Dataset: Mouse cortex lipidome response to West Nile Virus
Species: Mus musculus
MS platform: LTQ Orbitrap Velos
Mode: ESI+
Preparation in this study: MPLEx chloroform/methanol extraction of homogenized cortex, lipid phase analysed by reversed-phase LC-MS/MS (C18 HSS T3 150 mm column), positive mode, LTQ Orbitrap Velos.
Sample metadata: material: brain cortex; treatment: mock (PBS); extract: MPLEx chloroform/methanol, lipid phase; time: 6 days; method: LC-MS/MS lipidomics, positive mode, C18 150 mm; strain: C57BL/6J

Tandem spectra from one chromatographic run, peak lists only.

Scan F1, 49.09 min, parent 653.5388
ProductMz	int
143.021	83
145.033	109
157.035	84
159.128	98
169.114	102
171.069	142
172.146	109
173.100	116
183.136	100
184.125	91
187.090	88
197.077	123
199.161	97
200.102	92
201.185	106
202.200	85
213.128	101
214.174	84
225.111	103
267.275	95
268.223	128
294.250	105
341.305	577
342.299	1000
343.311	504
367.294	98
368.263	178
369.240	127

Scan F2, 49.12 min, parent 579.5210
ProductMz	int
123.037	78
125.093	79
135.111	97
137.174	277
149.073	101
164.096	74
239.239	223
241.236	257
244.206	56
247.223	181
248.222	340
259.266	101
265.246	1000
266.264	873
267.297	632
299.108	81
305.325	72
313.311	96
321.352	528
322.328	493
323.316	323
402.342	173
433.486	68
504.548	210
523.588	107
561.446	148
562.342	136
577.562	103

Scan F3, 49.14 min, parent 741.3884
ProductMz	int
210.114	468
250.263	346
265.939	384
313.108	400
349.339	303
411.069	136
561.831	346
598.454	348
599.712	352
609.622	395
616.817	342
643.452	492
659.627	382
681.524	1000
696.580	147
716.838	357
722.658	662
723.572	262
724.500	557

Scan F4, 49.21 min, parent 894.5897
ProductMz	int
566.315	35
651.505	286
757.381	194
758.484	65
807.381	59
836.506	1000

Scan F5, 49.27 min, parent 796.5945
ProductMz	int
184.094	36
577.573	195
578.627	259
579.556	1000
625.568	181

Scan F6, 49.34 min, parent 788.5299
ProductMz	int
213.165	35
269.168	40
293.224	48
311.266	227
341.326	101
367.202	89
368.288	121
430.201	39
448.058	69
460.399	46
466.272	33
504.349	57
522.256	174
603.589	54
647.637	468
651.599	1000
652.631	38
690.550	626
708.654	78
731.726	46
732.377	223
770.581	30

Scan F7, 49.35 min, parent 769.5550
ProductMz	int
170.019	47
183.991	1000
185.110	78
238.119	223
368.969	120
551.340	103
552.708	235
641.447	145
645.483	139
671.538	38
672.523	210
715.722	195
751.567	681

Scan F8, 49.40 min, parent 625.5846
ProductMz	int
141.006	38
143.114	35
201.093	80
213.045	46
251.166	34
321.269	76
339.292	1000
341.385	125
361.306	33
385.112	49
537.209	86
569.476	381
582.624	55
597.395	38
607.511	84

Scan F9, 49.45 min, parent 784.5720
ProductMz	int
183.969	851
184.996	1000
186.046	55
207.962	259
219.053	95
341.394	82
346.063	66
437.374	149
500.309	155
514.512	38
539.364	89
551.461	117
566.595	154
577.612	116
643.406	260
647.600	184
672.531	208
686.434	312
689.430	59
697.302	179
767.633	66

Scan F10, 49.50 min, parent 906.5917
ProductMz	int
183.979	1000
331.284	63
429.055	41
550.465	39
578.556	43
596.560	36
624.623	37
628.601	48
629.527	54
651.514	143
652.564	80
653.596	33
721.571	113
724.856	47
843.923	34
846.653	94
847.850	62
848.692	224
861.915	45
870.588	42
887.786	31
888.789	123
889.643	214

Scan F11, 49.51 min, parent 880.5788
ProductMz	int
184.015	1000
313.175	68
341.350	70
584.211	46
695.593	141
702.378	66
713.598	46
740.653	95
800.606	87
824.535	35
862.751	198
880.588	67

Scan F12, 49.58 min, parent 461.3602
ProductMz	int
121.057	82
137.104	97
138.061	136
147.126	70
155.163	91
163.071	48
178.058	234
194.050	66
215.221	40
223.122	104
271.288	76
289.312	227
321.331	364
341.275	121
432.812	168
443.432	1000

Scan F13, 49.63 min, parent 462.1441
ProductMz	int
95.086	68
109.102	39
124.152	40
140.994	45
149.044	274
150.042	70
167.054	88
197.020	287
225.041	68
233.146	34
290.753	42
298.234	35
341.017	245
342.018	613
359.028	405
360.028	1000
430.088	279
458.353	39

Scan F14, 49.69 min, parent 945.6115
ProductMz	int
195.096	36
321.686	32
322.387	37
334.215	184
335.093	46
362.176	42
538.292	44
543.587	38
560.504	73
587.695	31
609.590	32
627.711	84
630.746	33
640.312	67
651.733	57
675.596	33
679.453	32
701.890	38
703.675	46
756.381	35
759.471	183
760.518	1000
765.077	30
778.592	36
858.401	338
913.797	42
927.012	80
927.780	144

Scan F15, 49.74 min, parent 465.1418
ProductMz	int
109.149	60
149.044	304
150.043	90
151.042	92
184.072	95
280.121	56
324.976	77
329.076	62
342.018	88
343.013	226
344.014	459
360.028	193
361.024	443
362.025	1000
401.129	64
415.167	65
432.087	254
447.045	54

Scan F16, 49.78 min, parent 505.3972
ProductMz	int
196.141	220
218.978	139
285.221	328
341.293	409
342.390	469
343.216	1000
406.980	355
431.398	118
462.384	484
487.498	183
488.505	682

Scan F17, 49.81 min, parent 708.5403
ProductMz	int
184.003	1000
184.967	306
186.005	134

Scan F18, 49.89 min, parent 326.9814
ProductMz	int
98.984	18
233.036	7
311.958	9
326.983	1000

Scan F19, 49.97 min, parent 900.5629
ProductMz	int
343.352	59
444.191	30
572.553	112
634.795	120
650.389	81
712.459	41
715.589	1000
716.703	64
758.657	56
799.607	36
802.648	107
803.706	69
820.592	67
883.205	98
884.427	109
891.244	75

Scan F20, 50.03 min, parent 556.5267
ProductMz	int
262.308	61
293.281	163
318.249	39
326.350	69
353.282	199
458.195	72
499.187	270
500.333	1000
501.373	281
538.488	215

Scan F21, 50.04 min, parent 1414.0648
ProductMz	int
706.602	841
707.566	1000
708.555	239
720.603	120
721.619	146
722.639	36
889.677	48
890.650	63
1353.983	46

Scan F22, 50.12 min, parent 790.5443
ProductMz	int
184.074	192
235.295	72
268.170	150
294.017	54
312.201	89
368.740	119
370.366	65
389.232	78
449.295	138
450.201	57
506.436	126
519.546	97
522.261	110
523.347	144
524.364	154
597.100	90
637.401	111
649.464	676
650.590	448
652.316	281
653.627	589
690.531	154
692.611	1000
694.166	131
731.609	72
732.478	53
772.371	101
773.814	139

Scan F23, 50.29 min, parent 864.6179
ProductMz	int
241.125	51
443.256	61
471.253	48
493.295	36
589.441	35
627.524	34
651.814	103
678.979	44
679.586	1000
684.015	39
720.707	30
752.621	54
764.674	50
766.651	37
767.361	32
783.857	69
806.569	317
808.764	48
809.524	111
819.602	30
846.613	222
847.747	79
849.373	54

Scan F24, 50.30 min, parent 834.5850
ProductMz	int
184.017	472
185.156	212
185.986	63
277.320	48
281.248	43
470.370	36
493.228	30
510.404	37
550.295	71
551.130	123
568.488	84
649.672	720
651.620	42
666.331	32
667.547	51
718.594	95
729.718	34
734.625	30
736.620	1000
747.544	87
774.429	182
788.200	51
816.710	176

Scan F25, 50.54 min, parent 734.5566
ProductMz	int
184.077	1000
185.083	295
186.141	104
674.517	65
715.935	49

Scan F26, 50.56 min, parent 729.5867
ProductMz	int
418.079	39
420.128	42
464.072	27
467.368	12
567.653	78
574.775	106
598.607	64
604.432	25
656.482	188
657.354	48
673.417	91
712.556	164
729.579	1000

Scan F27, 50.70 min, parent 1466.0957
ProductMz	int
732.659	945
733.606	1000
734.578	315
746.598	120
747.625	161
748.618	57
915.671	47
916.678	65
917.652	33
1406.066	38

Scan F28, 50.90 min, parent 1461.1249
ProductMz	int
729.640	538
730.421	32
731.703	31
732.588	788
743.665	44
746.712	124
915.699	1000

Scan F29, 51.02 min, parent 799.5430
ProductMz	int
115.910	55
120.966	209
124.037	65
184.073	1000
185.076	74
195.003	454
196.004	86
222.013	551
273.290	63
286.894	61
339.288	159
341.304	234
371.757	53
390.806	67
447.017	60
518.136	65
613.034	60
655.597	55
697.701	63
762.169	53
799.537	118

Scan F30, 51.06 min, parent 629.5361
ProductMz	int
142.018	37
269.176	73
270.939	87
286.342	72
341.419	745
342.333	1000
343.403	521
542.271	74

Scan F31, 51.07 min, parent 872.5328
ProductMz	int
120.966	196
124.036	74
222.013	1000
651.532	90
673.514	207

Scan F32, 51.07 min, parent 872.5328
ProductMz	int
221.944	771
651.669	159
673.542	561
771.512	1000
772.241	44
813.651	32

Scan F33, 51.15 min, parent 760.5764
ProductMz	int
353.011	42
377.363	169
588.631	40
650.896	105
673.658	1000
674.588	224
691.864	265
728.406	69
731.099	241
742.709	49
752.566	147

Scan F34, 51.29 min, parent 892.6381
ProductMz	int
227.092	63
273.926	55
385.246	104
386.085	58
435.523	71
515.319	107
521.461	99
564.132	360
608.338	141
609.719	80
651.632	57
665.876	81
707.562	504
708.909	170
709.558	389
751.963	111
753.602	91
766.679	58
794.788	103
805.394	267
824.356	58
832.847	169
833.621	279
834.681	1000
861.443	69
873.900	87
874.789	220
875.671	124

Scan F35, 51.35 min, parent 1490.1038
ProductMz	int
732.604	980
733.604	269
746.606	154
747.601	41
758.600	1000
759.567	317
772.612	139
773.632	49
915.658	57
941.656	68
1431.101	50

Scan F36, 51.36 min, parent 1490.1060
ProductMz	int
732.570	881
746.561	126
758.607	1000
772.595	136
915.718	68
941.671	63
1431.137	78

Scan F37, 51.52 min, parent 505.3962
ProductMz	int
237.316	66
351.407	136
446.427	1000
470.600	295

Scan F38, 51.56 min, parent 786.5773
ProductMz	int
184.073	1000
185.077	425
186.077	408
187.081	97

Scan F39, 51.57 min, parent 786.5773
ProductMz	int
184.072	1000
185.157	542
186.018	542
187.080	100
188.117	66
482.275	37
601.512	118
649.463	130
760.792	34

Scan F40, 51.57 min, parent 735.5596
ProductMz	int
124.999	63
184.073	1000
185.077	319
186.077	231

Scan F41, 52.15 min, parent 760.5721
ProductMz	int
184.039	1000
185.088	207
186.097	105

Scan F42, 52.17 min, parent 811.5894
ProductMz	int
125.000	35
184.073	1000
185.077	309
186.077	213

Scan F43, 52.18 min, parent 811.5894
ProductMz	int
184.016	1000
185.069	323
185.981	155
186.940	54

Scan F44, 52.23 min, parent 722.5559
ProductMz	int
184.006	1000
185.057	348
186.084	262
252.089	36
312.290	61
367.340	36
382.102	61
465.165	53
483.404	74
484.432	57
598.867	41
624.577	32

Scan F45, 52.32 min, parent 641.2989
ProductMz	int
267.204	543
283.232	51
339.961	207
622.883	42
624.197	1000

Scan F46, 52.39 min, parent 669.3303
ProductMz	int
155.103	197
168.112	201
172.171	106
184.016	369
241.285	231
249.114	218
267.177	290
270.262	292
313.312	800
326.270	619
340.019	428
342.280	177
368.301	281
413.960	516
436.689	527
469.288	355
475.449	294
480.360	142
485.359	214
495.556	287
536.587	388
540.534	459
606.555	328
608.557	211
613.419	358
624.578	344
651.632	1000
652.522	303

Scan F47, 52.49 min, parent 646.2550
ProductMz	int
590.363	133
615.639	193
627.686	1000
628.513	139

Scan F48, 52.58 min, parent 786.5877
ProductMz	int
183.940	1000
184.928	384
186.041	124
503.539	35
645.617	212
729.213	39
743.538	357

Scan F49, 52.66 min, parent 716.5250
ProductMz	int
184.068	120
253.224	121
263.097	106
266.138	39
267.176	121
295.123	136
333.135	48
374.266	108
375.134	358
376.170	190
377.174	83
387.227	78
531.537	39
575.607	1000
589.507	128
618.385	56
636.574	35
672.595	79
679.679	40

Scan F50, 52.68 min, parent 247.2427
ProductMz	int
97.092	182
109.011	103
111.099	96
121.114	565
123.102	121
135.113	842
149.954	78
163.181	924
165.142	385
177.097	364
179.201	188
187.080	226
191.247	1000
200.945	282
205.229	119
219.254	140
229.288	385

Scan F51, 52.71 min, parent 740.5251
ProductMz	int
264.320	644
265.273	300
283.341	42
297.261	68
312.254	37
313.351	60
391.403	54
436.123	99
445.436	120
459.445	66
473.403	105
547.575	82
559.653	1000
560.704	627
561.693	461
563.320	118
576.647	204
577.700	530
578.537	118
599.616	674
